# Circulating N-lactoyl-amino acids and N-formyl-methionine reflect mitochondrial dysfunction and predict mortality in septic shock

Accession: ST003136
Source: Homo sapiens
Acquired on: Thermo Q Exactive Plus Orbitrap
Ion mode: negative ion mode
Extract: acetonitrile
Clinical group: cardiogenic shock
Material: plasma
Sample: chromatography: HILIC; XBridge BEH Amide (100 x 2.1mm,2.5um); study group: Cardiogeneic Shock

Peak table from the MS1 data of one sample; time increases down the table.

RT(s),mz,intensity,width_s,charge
87,298.247,8.5e5,3,-
87,312.823,8.1e5,12,-
87,426.079,7.3e5,3,-
87,225.070,5.9e5,5,-
87,230.013,5.8e5,5,-
87,575.468,5.4e5,8,1
87,269.212,5.4e5,5,-
87,232.059,4.7e5,5,-
87,419.208,4.6e5,5,-
87,225.060,4.3e5,7,-
87,431.317,4.3e5,8,-
87,583.256,3.2e5,3,-
87,291.125,2.9e5,6,-
87,428.075,2.7e5,6,-
87,235.134,2.6e5,3,-
87,258.044,2.1e5,5,-
87,155.061,2.1e5,5,-
87,136.040,1.9e5,5,-
87,145.049,1.8e5,3,-
87,118.981,1.8e5,5,-
87,135.045,1.7e5,8,-
87,234.976,1.7e5,8,-
87,113.061,1.6e5,3,-
87,291.196,1.5e5,5,-
87,220.887,1.3e5,7,-
87,571.437,1.3e5,8,-
87,554.430,1.2e5,6,-
88,178.087,7.1e5,5,-
88,185.155,5.3e5,7,-
88,240.096,3.8e5,5,-
88,219.139,3.3e5,6,-
88,329.176,3.0e5,6,-
88,102.064,2.8e5,12,-
88,267.197,2.7e5,5,-
88,207.066,2.6e5,7,-
88,303.145,2.5e5,5,-
88,99.045,2.3e5,6,-
88,375.203,2.2e5,6,-
88,416.984,1.9e5,5,-
88,890.592,1.6e5,5,-
